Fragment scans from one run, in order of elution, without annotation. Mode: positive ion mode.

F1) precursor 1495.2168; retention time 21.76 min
m_z = np.array([747.6722, 748.6407, 746.6685, 749.6216, 761.6487, 762.6372, 1436.1603, 931.7179, 760.6147, 930.7856, 763.6986, 932.6835, 929.9133, 872.7350])
relInt = np.array([100, 94, 44, 34, 18, 12, 10, 9, 5, 5, 4, 4, 3, 2])

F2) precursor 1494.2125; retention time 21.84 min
m_z = np.array([747.6351, 748.6014, 746.6375, 761.6387, 930.6388, 1435.2446, 760.6274, 762.7380, 929.6174, 931.6439, 745.9197])
relInt = np.array([100, 48, 47, 16, 9, 7, 7, 6, 6, 4, 4])

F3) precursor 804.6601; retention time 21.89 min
m_z = np.array([390.3302, 415.3683, 786.7605, 663.6437, 619.7463, 605.6532, 538.4934])
relInt = np.array([100, 52, 12, 8, 4, 4, 2])

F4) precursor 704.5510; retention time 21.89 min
m_z = np.array([340.2936, 341.2968, 339.2903, 184.0742, 314.2778, 266.2872, 365.2681, 364.2646, 313.2739, 366.2690, 267.2871, 149.1333, 673.1304, 497.0247])
relInt = np.array([100, 71, 68, 16, 11, 9, 9, 8, 7, 6, 5, 4, 3, 3])

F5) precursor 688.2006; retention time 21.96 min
m_z = np.array([361.0269, 357.0685, 363.0248, 362.0273, 360.0289, 431.0876, 359.0302, 227.0406, 225.0439, 359.0684, 343.0171, 433.0867, 149.0452, 239.0961])
relInt = np.array([100, 50, 43, 37, 34, 31, 28, 24, 24, 23, 23, 23, 21, 21])

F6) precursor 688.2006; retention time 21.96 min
m_z = np.array([431.1707, 433.1349, 432.1665, 430.2315, 343.1001, 357.1530, 429.1940, 359.1326, 344.0800, 345.1198, 358.1934, 356.2540, 355.1850, 342.1230])
relInt = np.array([100, 90, 49, 34, 21, 20, 13, 11, 11, 10, 9, 8, 7, 6])

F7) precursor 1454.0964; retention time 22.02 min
m_z = np.array([720.8596, 748.8372, 734.9451, 893.7109, 1393.2950, 708.8068, 732.9177, 917.7528, 1149.8654, 903.8209])
relInt = np.array([100, 55, 34, 32, 22, 21, 19, 10, 9, 4])

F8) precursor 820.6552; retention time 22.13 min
m_z = np.array([762.6038, 761.5866, 679.6707, 635.6893, 760.5874, 184.1425, 634.8246, 802.6862, 678.9917, 637.5496, 633.7247])
relInt = np.array([100, 35, 13, 12, 10, 6, 5, 5, 3, 2, 2])

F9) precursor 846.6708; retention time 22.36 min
m_z = np.array([661.6141, 705.5776, 788.5881])
relInt = np.array([100, 22, 12])

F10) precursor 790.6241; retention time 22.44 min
m_z = np.array([184.0738, 185.0774, 186.0781, 125.0000])
relInt = np.array([100, 19, 7, 2])

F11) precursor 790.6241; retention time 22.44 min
m_z = np.array([184.0621, 185.0781, 186.1350, 506.3358, 747.5894, 746.5900])
relInt = np.array([100, 21, 7, 5, 5, 3])

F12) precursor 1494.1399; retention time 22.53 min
m_z = np.array([605.6826, 748.7135, 606.6738, 746.5585, 773.9980, 761.9255, 734.5889, 607.6862, 1475.8794, 747.4031])
relInt = np.array([100, 49, 43, 24, 24, 10, 7, 6, 5, 2])

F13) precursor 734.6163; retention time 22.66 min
m_z = np.array([593.5677, 184.0452, 636.6151, 555.4804, 537.5916, 614.6834, 493.2398, 494.2922])
relInt = np.array([100, 18, 17, 7, 7, 4, 2, 2])

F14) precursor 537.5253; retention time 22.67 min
m_z = np.array([281.3177, 297.2903, 155.1443, 239.2733, 137.1699, 257.2606, 282.2523, 519.6212, 520.2878, 151.1697, 183.2346, 503.9246, 224.0610, 207.1842])
relInt = np.array([100, 55, 30, 24, 12, 8, 7, 7, 7, 6, 5, 4, 4, 4])

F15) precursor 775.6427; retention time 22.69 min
m_z = np.array([634.6879, 717.6323, 677.7435, 184.0374, 651.7828, 650.7440, 633.7740, 632.7001, 716.5860, 732.6852, 386.4676, 733.5961, 185.1891, 606.7224])
relInt = np.array([100, 55, 44, 37, 27, 27, 22, 21, 9, 7, 6, 5, 5, 4])

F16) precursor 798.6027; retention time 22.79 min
m_z = np.array([658.2200, 657.6174, 739.6042, 798.6115, 738.7225, 615.6274, 184.0276])
relInt = np.array([100, 97, 37, 8, 7, 6, 3])

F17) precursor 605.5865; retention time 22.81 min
m_z = np.array([570.5704, 588.5114, 299.2476, 346.3385, 341.2908, 265.2238, 569.8524, 369.3403, 345.4247, 267.2595, 321.3238, 247.1987, 586.9307, 300.2053])
relInt = np.array([100, 88, 81, 76, 32, 14, 10, 8, 5, 4, 3, 3, 2, 2])

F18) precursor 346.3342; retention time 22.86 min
m_z = np.array([135.1359, 121.1213, 149.0874, 95.1135, 172.2092, 158.2083, 96.1242, 107.1037, 109.1409, 122.1353, 112.1160, 150.1588, 136.1179, 328.3866])
relInt = np.array([100, 93, 57, 53, 37, 31, 26, 26, 26, 22, 21, 21, 20, 17])

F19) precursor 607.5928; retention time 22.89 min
m_z = np.array([590.6429, 551.4031, 572.6577, 300.2852, 301.2874, 299.3006, 495.3084, 589.6335, 571.6978, 537.3833, 550.6450, 346.3996, 570.4600, 341.4230])
relInt = np.array([100, 100, 100, 51, 31, 25, 19, 18, 16, 15, 13, 13, 6, 6])

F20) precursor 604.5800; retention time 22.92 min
m_z = np.array([264.2725, 586.5824, 569.5840, 587.5153, 299.2360, 345.3134, 574.6560, 347.2751, 361.3485, 568.6993, 340.3835, 265.2339, 291.2122, 335.3515])
relInt = np.array([100, 77, 57, 46, 45, 29, 17, 13, 7, 7, 7, 6, 4, 3])

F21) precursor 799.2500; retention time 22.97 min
m_z = np.array([184.0697, 739.6179, 657.5782, 658.6210, 740.6023, 738.5910, 504.4183, 532.4528, 185.1212, 781.7576, 621.7664])
relInt = np.array([100, 77, 47, 15, 13, 12, 4, 3, 3, 2, 2])

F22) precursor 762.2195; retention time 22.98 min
m_z = np.array([184.0739, 301.0603, 361.0275, 299.0626, 149.0454, 300.0635, 167.0560, 417.0354, 357.0688, 360.0303, 221.0851, 239.0955, 225.0442, 283.0495])
relInt = np.array([100, 99, 81, 70, 68, 59, 43, 41, 39, 39, 34, 33, 33, 32])

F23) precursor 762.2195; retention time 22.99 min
m_z = np.array([283.0640, 505.1348, 507.1185, 281.0676, 506.1661, 282.0581, 431.1493, 284.0435, 343.0187, 504.1370, 432.1133, 433.2079, 285.0465, 430.1806])
relInt = np.array([100, 83, 80, 61, 58, 53, 46, 39, 33, 27, 22, 22, 21, 18])

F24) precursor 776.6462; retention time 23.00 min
m_z = np.array([184.0419, 733.5344, 185.0242, 635.5716, 414.3502, 186.0380, 653.6182, 483.2855])
relInt = np.array([100, 74, 19, 10, 5, 5, 4, 3])

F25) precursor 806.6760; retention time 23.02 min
m_z = np.array([392.3489, 415.3783, 788.6795, 665.7031, 392.9777, 538.4838, 421.4150])
relInt = np.array([100, 57, 15, 7, 3, 3, 2])

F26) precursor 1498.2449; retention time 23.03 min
m_z = np.array([749.6981, 748.7462, 750.7050, 763.8217, 762.8929, 932.7250, 764.8134, 747.8502, 933.7915, 1439.3904, 931.8428, 762.1292, 1438.6124])
relInt = np.array([100, 64, 55, 16, 10, 8, 7, 6, 6, 6, 5, 3, 2])

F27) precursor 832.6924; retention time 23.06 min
m_z = np.array([418.3102, 691.6677, 647.7905, 415.3293, 814.5005, 774.6693, 492.4851, 773.7835, 772.8555, 523.4621, 788.5784, 647.1409, 690.9391, 493.4743])
relInt = np.array([100, 39, 35, 35, 22, 21, 18, 16, 9, 9, 8, 7, 6, 6])

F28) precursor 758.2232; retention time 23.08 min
m_z = np.array([299.0624, 359.0292, 415.0374, 149.0452, 355.0706, 281.0516, 225.0434, 239.0956, 167.0558, 221.0848, 341.0184, 429.0898, 344.9775, 285.0103])
relInt = np.array([100, 70, 49, 44, 41, 32, 31, 28, 27, 27, 22, 16, 15, 15])

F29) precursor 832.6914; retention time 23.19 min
m_z = np.array([446.3903, 731.6955, 387.3126, 774.8016, 691.6904, 789.7053, 647.6833, 730.5449, 814.8460, 690.9711, 788.6676, 418.4324, 814.1606, 790.6508])
relInt = np.array([100, 55, 37, 30, 20, 18, 17, 16, 10, 5, 5, 5, 5, 4])

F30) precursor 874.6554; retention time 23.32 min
m_z = np.array([184.0740, 689.6446, 733.6146, 265.2535, 95.0859, 109.1017, 425.3981, 815.5865, 97.1013, 339.2911, 352.2889, 146.9817, 373.3817, 247.2437])
relInt = np.array([100, 47, 17, 6, 5, 5, 4, 4, 3, 3, 3, 3, 3, 3])

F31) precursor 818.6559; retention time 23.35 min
m_z = np.array([184.0217, 185.0272, 186.0657])
relInt = np.array([100, 18, 2])

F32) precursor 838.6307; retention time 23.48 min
m_z = np.array([146.9824, 655.5641, 633.5841, 779.5578, 654.6097, 778.6024, 838.6331, 653.6063, 467.2550])
relInt = np.array([100, 64, 43, 25, 23, 11, 11, 7, 4])

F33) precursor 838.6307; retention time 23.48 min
m_z = np.array([779.9277, 778.8668, 655.7056, 777.8268])
relInt = np.array([100, 28, 15, 5])

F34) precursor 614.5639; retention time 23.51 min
m_z = np.array([250.2537, 603.4936, 453.9712, 252.2496, 262.2541, 163.1919, 391.7859, 191.0834, 595.0605, 527.0554, 223.7441, 315.9721, 267.1297, 208.0509])
relInt = np.array([100, 60, 59, 58, 57, 56, 53, 53, 52, 52, 52, 52, 50, 49])

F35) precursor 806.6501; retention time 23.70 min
m_z = np.array([806.6458, 762.7515, 626.7693, 763.7264, 644.8011, 627.8444, 788.7880, 762.0659, 682.8419, 184.1360, 664.8088, 665.7491, 645.9006, 681.7224])
relInt = np.array([100, 9, 7, 5, 3, 2, 2, 1, 1, 1, 1, 1, 1, 1])

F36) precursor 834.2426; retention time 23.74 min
m_z = np.array([355.0709, 299.0625, 357.0687, 356.0714, 239.0956, 149.0453, 221.0850, 359.0292, 285.0103, 225.0437, 300.0629, 167.0558, 301.0598, 281.0516])
relInt = np.array([100, 73, 66, 58, 51, 50, 43, 37, 36, 34, 31, 30, 28, 24])

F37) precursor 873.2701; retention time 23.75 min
m_z = np.array([731.5954, 164.0085, 732.6044, 120.9664, 709.6121, 710.6194, 146.9824, 323.9750, 102.8769, 858.6082, 478.7562, 574.9547, 466.5638, 315.6971])
relInt = np.array([100, 80, 47, 36, 29, 17, 11, 10, 10, 9, 8, 7, 7, 7])

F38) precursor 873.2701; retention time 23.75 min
m_z = np.array([829.5638, 731.7167, 830.6960, 732.7520, 687.7759, 813.6967, 814.7437, 790.6602, 786.1537, 750.8938, 854.7289, 838.5066, 749.8177, 753.6029])
relInt = np.array([100, 65, 44, 39, 14, 11, 11, 7, 5, 5, 4, 4, 4, 4])

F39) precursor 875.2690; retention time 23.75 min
m_z = np.array([815.6313, 689.7408, 184.1680, 816.7830, 831.7411, 691.6833, 733.5330, 690.7711, 857.6862, 801.5391, 857.0158, 790.6064, 601.6908, 750.8112])
relInt = np.array([100, 73, 52, 49, 29, 16, 16, 15, 12, 12, 11, 8, 8, 7])

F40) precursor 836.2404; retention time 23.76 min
m_z = np.array([652.6017, 357.0687, 355.0710, 301.0600, 776.5942, 299.0627, 356.0718, 149.0454, 239.0956, 358.0689, 221.0849, 361.0269, 300.0630, 167.0559])
relInt = np.array([100, 68, 44, 43, 40, 39, 37, 36, 30, 27, 27, 26, 22, 21])

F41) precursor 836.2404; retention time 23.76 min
m_z = np.array([357.1038, 776.6351, 356.1095, 355.1044, 777.6574, 358.1100, 281.0488, 359.1218, 283.0627, 282.0718, 431.1503, 505.1823, 267.0746, 269.0067])
relInt = np.array([100, 95, 67, 62, 47, 41, 20, 20, 19, 14, 13, 13, 12, 10])

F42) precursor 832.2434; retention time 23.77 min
m_z = np.array([355.0708, 299.0626, 359.0294, 239.0957, 221.0850, 415.0376, 149.0453, 285.0105, 225.0435, 281.0518, 167.0559, 344.9774, 341.0183, 418.9960])
relInt = np.array([100, 59, 38, 35, 32, 28, 27, 26, 24, 19, 17, 12, 9, 8])

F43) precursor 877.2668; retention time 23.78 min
m_z = np.array([735.8447, 818.6718, 736.8066, 858.5529, 184.1160, 817.7792, 816.6781, 633.6840, 859.8412, 841.9009, 809.7104, 634.9854, 450.2931, 632.2411])
relInt = np.array([100, 54, 38, 32, 29, 14, 13, 12, 12, 10, 9, 8, 8, 8])

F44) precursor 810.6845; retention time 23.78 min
m_z = np.array([146.9822, 751.5702, 627.6011, 626.5861, 184.0739, 164.0090, 647.5997, 605.5891, 669.5806, 750.5773, 120.9665, 418.3418, 207.9989, 417.3393])
relInt = np.array([100, 84, 68, 45, 39, 27, 23, 22, 20, 20, 16, 15, 11, 10])

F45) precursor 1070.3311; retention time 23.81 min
m_z = np.array([445.1104, 371.0994, 355.0363, 372.1302, 341.0299, 446.0771, 429.2026, 430.2365, 356.2210, 983.1347, 1053.9620, 281.0687, 757.6259, 930.9503])
relInt = np.array([100, 89, 64, 39, 38, 35, 34, 33, 31, 28, 26, 25, 25, 25])

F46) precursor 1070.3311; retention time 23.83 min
m_z = np.array([371.2734, 355.1847, 445.1924, 341.0406, 429.0953, 988.7842, 1051.9288, 982.0151, 1010.8901, 281.0070, 1024.9711, 519.1734, 1012.8987, 920.7086])
relInt = np.array([100, 61, 58, 56, 41, 37, 34, 33, 31, 29, 25, 23, 21, 21])

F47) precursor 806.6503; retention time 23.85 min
m_z = np.array([806.6510, 184.0738, 164.0090, 763.5632, 185.0774, 643.6052, 120.9664, 665.5866])
relInt = np.array([100, 11, 2, 2, 2, 1, 1, 1])

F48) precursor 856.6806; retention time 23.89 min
m_z = np.array([184.0557, 796.6352, 797.7122, 813.6879, 812.7141, 769.6896, 798.7864, 838.7472, 774.7415])
relInt = np.array([100, 28, 16, 9, 5, 4, 4, 2, 2])

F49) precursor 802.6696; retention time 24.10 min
m_z = np.array([184.0470, 802.6597, 185.0059, 759.6132])
relInt = np.array([100, 70, 9, 2])

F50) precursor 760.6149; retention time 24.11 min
m_z = np.array([393.3500, 392.3660, 394.3422, 742.6863, 368.3758, 184.0720, 367.3308, 365.2807, 369.3771, 364.3036, 366.2975, 741.8254, 396.3916, 397.3846])
relInt = np.array([100, 71, 49, 46, 35, 28, 22, 21, 19, 15, 12, 12, 11, 7])

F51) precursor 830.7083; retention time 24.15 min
m_z = np.array([184.0740, 185.0776, 186.0783, 125.0002, 167.9802])
relInt = np.array([100, 17, 4, 2, 2])

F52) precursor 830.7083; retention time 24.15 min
m_z = np.array([184.0588, 830.7046, 185.0523, 787.6721, 786.7128, 186.0595, 689.6960])
relInt = np.array([100, 32, 17, 10, 3, 2, 2])

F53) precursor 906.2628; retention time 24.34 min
m_z = np.array([359.0297, 355.0716, 299.0628, 239.0963, 225.0442, 221.0859, 149.0456, 429.0910, 341.0193, 285.0107, 167.0566, 281.0518, 344.9805, 418.9992])
relInt = np.array([100, 83, 63, 52, 47, 44, 42, 31, 31, 29, 26, 25, 13, 13])

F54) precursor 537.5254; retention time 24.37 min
m_z = np.array([281.2153, 297.3501, 225.2004, 263.3257, 141.1223, 127.1029, 239.2231, 99.1003, 169.1777, 183.0925, 137.0647, 151.1347, 520.2350, 313.3499])
relInt = np.array([100, 55, 43, 43, 34, 23, 22, 19, 19, 13, 10, 4, 4, 3])

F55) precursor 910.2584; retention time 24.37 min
m_z = np.array([431.1348, 429.1208, 357.0908, 430.1307, 432.2226, 433.1743, 355.1503, 359.2752, 342.0935, 341.0785, 343.0976, 281.0916, 358.1571, 356.2135])
relInt = np.array([100, 51, 49, 47, 46, 41, 32, 22, 21, 19, 18, 15, 15, 14])

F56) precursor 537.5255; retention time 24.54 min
m_z = np.array([281.2545, 297.3182, 263.2592, 155.1344, 141.1016, 169.1825, 127.1347, 183.2087, 239.3033, 123.1604, 257.2079, 504.2299, 309.3729, 179.2310])
relInt = np.array([100, 42, 33, 29, 22, 16, 16, 16, 15, 11, 11, 6, 6, 6])

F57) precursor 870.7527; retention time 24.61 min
m_z = np.array([794.6953, 812.7635, 632.6967, 184.0335, 812.0540, 650.5327, 795.3303])
relInt = np.array([100, 27, 18, 12, 11, 8, 3])

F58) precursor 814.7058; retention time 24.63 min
m_z = np.array([184.0739, 264.2693, 265.2726, 266.2758, 185.0773, 294.9829, 359.8455, 352.3615, 675.0241, 677.3993, 605.3259, 682.1027, 289.0493, 452.8013])
relInt = np.array([100, 23, 16, 5, 5, 3, 3, 3, 3, 3, 3, 3, 3, 3])

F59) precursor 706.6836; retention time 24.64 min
m_z = np.array([184.0740, 323.9544, 580.3655, 409.3500, 351.1696, 233.9739, 164.1111, 290.2362, 486.2838, 181.1951, 237.2194, 334.8292, 412.4980, 143.0380])
relInt = np.array([100, 10, 8, 6, 6, 6, 6, 6, 6, 6, 6, 5, 5, 5])

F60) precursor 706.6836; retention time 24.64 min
m_z = np.array([580.4960, 184.1083, 630.6703, 648.6656, 579.4105, 407.2606, 450.4254, 646.7017, 550.4838, 316.3039, 453.7231, 688.9805, 433.1823, 496.6688])
relInt = np.array([100, 77, 61, 34, 30, 17, 17, 17, 17, 16, 14, 13, 13, 12])

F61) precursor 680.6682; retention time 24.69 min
m_z = np.array([663.5906, 662.7759, 622.6058, 604.5849, 644.7152, 330.3248, 331.3640, 548.4418, 533.6745, 439.4546, 623.5494, 313.3815, 606.5671, 396.0647])
relInt = np.array([100, 76, 70, 52, 21, 18, 17, 13, 13, 12, 12, 11, 11, 9])

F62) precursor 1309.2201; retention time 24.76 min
m_z = np.array([1188.1411, 877.4963, 1219.3856, 1187.3904, 1263.2089, 706.6205, 1275.5140, 1121.4966, 1221.6171, 1291.4001, 1292.6125])
relInt = np.array([100, 45, 33, 30, 24, 18, 17, 17, 16, 9, 7])

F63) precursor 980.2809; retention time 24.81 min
m_z = np.array([299.0625, 359.0292, 355.0707, 225.0437, 239.0958, 221.0849, 149.0453, 415.0370, 167.0560, 281.0519, 285.0098, 341.0182, 429.0903, 344.9781])
relInt = np.array([100, 82, 67, 51, 47, 44, 44, 34, 27, 25, 24, 23, 19, 18])

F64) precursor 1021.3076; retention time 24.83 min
m_z = np.array([962.8358, 963.8921, 906.8681, 940.3566, 638.8450, 1007.1157, 758.9392, 975.9486, 698.7094, 642.7681, 351.0744, 840.0241, 757.6121, 570.5888])
relInt = np.array([100, 72, 66, 64, 46, 46, 45, 42, 40, 39, 37, 36, 31, 31])

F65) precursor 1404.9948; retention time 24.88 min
m_z = np.array([1306.2235, 1016.7297, 884.5060, 1347.0632, 840.5363, 875.6649, 1290.0536, 1372.4316, 1219.1694, 1133.1277, 858.4749, 534.7040])
relInt = np.array([100, 95, 80, 34, 29, 24, 21, 20, 20, 19, 15, 12])

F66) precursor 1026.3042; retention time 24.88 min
m_z = np.array([966.9024, 967.9551, 810.0013, 966.0083, 679.9743, 815.5582, 982.5916, 771.0381, 841.0237, 462.0017, 1007.2038, 281.2153, 614.5463, 852.7900])
relInt = np.array([100, 45, 31, 28, 27, 26, 25, 23, 23, 20, 19, 19, 18, 13])

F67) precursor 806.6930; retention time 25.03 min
m_z = np.array([184.0496, 185.0275, 806.6840, 186.0349, 787.7020, 788.6992])
relInt = np.array([100, 19, 15, 4, 3, 3])

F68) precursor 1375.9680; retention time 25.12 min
m_z = np.array([798.3883, 827.5995, 1286.5522, 772.4680, 853.3718, 851.6840, 854.4442, 1327.2120, 521.5641, 826.8031, 1358.1775, 580.1599, 1287.2013, 855.6675])
relInt = np.array([100, 99, 97, 82, 78, 77, 65, 62, 57, 54, 48, 35, 34, 29])

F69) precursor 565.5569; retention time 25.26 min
m_z = np.array([309.2776, 291.2899, 297.2767, 253.1607, 155.1278, 169.1494, 141.0741, 239.2790, 127.0819, 113.1383, 281.2571, 257.2968, 211.1908, 137.0898])
relInt = np.array([100, 63, 63, 44, 36, 32, 30, 26, 24, 20, 14, 13, 12, 12])

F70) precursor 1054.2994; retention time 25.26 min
m_z = np.array([299.0627, 355.0713, 359.0295, 239.0959, 225.0439, 149.0453, 221.0850, 356.0711, 300.0630, 167.0560, 285.0104, 281.0515, 360.0313, 415.0386])
relInt = np.array([100, 83, 76, 56, 53, 51, 50, 43, 42, 40, 32, 31, 29, 25])

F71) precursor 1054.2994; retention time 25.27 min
m_z = np.array([299.0625, 355.0707, 359.0292, 225.0434, 239.0957, 221.0850, 149.0453, 285.0105, 167.0557, 415.0371, 281.0519, 341.0185, 344.9774, 184.0738])
relInt = np.array([100, 96, 77, 67, 59, 56, 52, 42, 34, 32, 31, 22, 19, 16])

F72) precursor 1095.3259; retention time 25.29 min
m_z = np.array([730.4575, 1077.1620, 729.4794, 1026.6075, 486.3167, 484.3176, 785.6946, 830.3787, 1023.0253, 703.5248, 1075.9370, 1035.7825])
relInt = np.array([100, 53, 41, 38, 34, 32, 24, 18, 14, 13, 11, 9])

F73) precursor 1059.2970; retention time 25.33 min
m_z = np.array([357.1377, 355.0996, 356.0985, 281.1562, 431.0587, 358.0907, 432.1320, 505.1224, 430.1300, 282.0748, 359.1452, 506.2154, 283.2200, 507.1649])
relInt = np.array([100, 66, 65, 55, 54, 52, 47, 42, 38, 36, 34, 31, 29, 29])

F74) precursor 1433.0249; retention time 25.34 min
m_z = np.array([1233.3545, 1121.9451, 854.7740, 1415.6420, 912.7489, 589.5300, 840.7231, 871.6970, 883.6951, 832.3655, 864.4368, 844.5931, 869.3746, 850.4131])
relInt = np.array([100, 94, 65, 55, 53, 50, 45, 43, 40, 32, 27, 23, 23, 23])

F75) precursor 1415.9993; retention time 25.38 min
m_z = np.array([849.5436, 821.4030, 1398.3574, 876.0819, 853.4774, 852.4855, 1133.8369, 565.5372, 877.5779, 824.5938, 1159.9806, 1350.8861, 874.3849, 813.8687])
relInt = np.array([100, 77, 70, 65, 58, 49, 48, 46, 46, 36, 35, 29, 28, 26])

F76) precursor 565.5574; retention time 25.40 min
m_z = np.array([309.3346, 291.3309, 253.1986, 297.2669, 197.1639, 141.1409, 183.2151, 155.2025, 127.1196, 239.2177, 257.3105, 113.1302, 308.6678, 211.1442])
relInt = np.array([100, 56, 44, 40, 27, 27, 24, 23, 22, 18, 16, 12, 11, 11])

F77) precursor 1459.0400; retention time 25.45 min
m_z = np.array([278.9413, 296.9523, 575.5050, 589.5225, 871.4481, 885.4657, 198.9749, 731.4643, 853.4382, 717.4497, 867.4572, 857.4393, 899.4855, 561.4896])
relInt = np.array([100, 65, 52, 48, 42, 39, 22, 19, 16, 16, 14, 12, 12, 11])

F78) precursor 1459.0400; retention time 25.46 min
m_z = np.array([871.4749, 885.5731, 867.4884, 853.5104, 899.6133, 857.5034, 881.5590, 575.6519, 589.6282, 839.5117, 852.8790, 884.5985, 859.4568, 873.4205])
relInt = np.array([100, 99, 53, 47, 20, 14, 13, 12, 11, 9, 8, 7, 5, 4])

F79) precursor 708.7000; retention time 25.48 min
m_z = np.array([632.6119, 650.7706, 633.2203, 691.2574, 648.7408, 565.5483, 579.5920, 601.8454, 664.9855, 541.6220, 560.6950, 451.4916, 689.6811, 423.4126])
relInt = np.array([100, 84, 25, 22, 16, 11, 11, 11, 10, 10, 9, 7, 7, 7])

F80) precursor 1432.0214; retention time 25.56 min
m_z = np.array([853.6975, 855.7308, 854.4596, 1276.2318, 580.4248, 904.7893, 577.5732, 831.4607, 839.5630, 1174.8323, 547.5242, 879.5144, 871.3774, 801.7112])
relInt = np.array([100, 93, 89, 86, 66, 63, 58, 51, 47, 45, 44, 43, 42, 41])

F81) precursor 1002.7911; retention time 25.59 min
m_z = np.array([738.5598, 983.7679, 984.8039, 504.4426, 766.5516, 819.7233, 476.4411, 720.4988, 400.4490, 943.7549, 985.8043, 870.8797, 482.3293, 727.9167])
relInt = np.array([100, 61, 55, 34, 32, 21, 19, 18, 17, 15, 15, 13, 8, 8])

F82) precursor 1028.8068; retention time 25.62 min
m_z = np.array([764.6605, 504.4619, 968.8936, 845.9488, 969.9292, 746.6350, 522.5148, 968.1450, 999.0273, 982.9279, 792.7560, 1011.1256, 828.6499, 946.9617])
relInt = np.array([100, 34, 30, 20, 14, 13, 10, 10, 9, 7, 7, 7, 6, 6])

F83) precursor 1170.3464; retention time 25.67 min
m_z = np.array([1153.8696, 914.5481, 1086.8954, 1134.6490, 887.7858, 1137.8970, 1153.1757, 535.3627])
relInt = np.array([100, 70, 55, 49, 33, 21, 14, 11])

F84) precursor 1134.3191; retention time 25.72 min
m_z = np.array([1134.3217, 431.0249, 357.0294, 1051.7437, 432.0547, 433.0911, 356.0710, 430.1005, 282.9962, 358.0173, 355.0455, 343.0957, 359.0402, 429.1255])
relInt = np.array([100, 12, 11, 8, 7, 7, 5, 5, 4, 4, 4, 4, 4, 4])

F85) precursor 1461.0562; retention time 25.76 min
m_z = np.array([885.6530, 886.5800, 871.6157, 857.5138, 872.5417, 868.5261, 884.6584, 854.5270, 898.7460, 576.6122, 867.5188, 839.5854, 858.5145, 844.4845])
relInt = np.array([100, 88, 64, 56, 53, 42, 34, 34, 31, 29, 28, 27, 22, 21])

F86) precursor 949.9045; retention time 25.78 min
m_z = np.array([399.3594, 605.6002, 338.3065, 268.3009, 949.9044])
relInt = np.array([100, 75, 16, 7, 4])

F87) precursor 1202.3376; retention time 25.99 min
m_z = np.array([359.0292, 299.0627, 225.0438, 355.0714, 239.0955, 221.0848, 149.0453, 281.0521, 285.0111, 341.0189, 415.0380, 167.0556, 344.9780, 400.9872])
relInt = np.array([100, 100, 75, 75, 71, 68, 57, 42, 41, 36, 36, 30, 19, 17])

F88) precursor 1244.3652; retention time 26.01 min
m_z = np.array([1226.8273, 1227.8514, 1203.6501, 925.7305, 909.6402, 924.7049, 1232.4700, 1236.2560, 1184.6561, 829.3875, 989.7782])
relInt = np.array([100, 81, 57, 20, 19, 15, 15, 7, 5, 5, 3])

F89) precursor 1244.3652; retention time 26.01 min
m_z = np.array([1226.3108, 1225.0776, 644.8239, 1227.0878, 1207.1470, 1184.1910, 664.7258, 640.2205, 922.9555, 1112.2693, 1037.6255, 961.6761])
relInt = np.array([100, 55, 46, 31, 30, 21, 18, 18, 14, 11, 6, 4])

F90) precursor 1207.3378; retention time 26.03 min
m_z = np.array([431.0646, 430.0844, 429.0970, 280.9750, 355.0544, 356.0443, 432.1029, 283.0154, 505.1032, 357.0208, 343.0003, 282.0367, 340.9637, 506.1125])
relInt = np.array([100, 73, 72, 64, 60, 51, 51, 47, 46, 44, 44, 43, 41, 37])

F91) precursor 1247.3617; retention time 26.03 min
m_z = np.array([1225.2683, 896.1674, 1244.9834, 967.8652, 1172.0184, 1230.3674, 1232.0167, 908.5153, 544.4782])
relInt = np.array([100, 54, 36, 29, 22, 21, 18, 12, 7])

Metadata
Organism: Homo sapiens
MS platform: LTQ Orbitrap Velos
Treatment: viral protein orf9b plasmid
Strain: HEK293T
Time: 48 h
Material: cells
Dataset: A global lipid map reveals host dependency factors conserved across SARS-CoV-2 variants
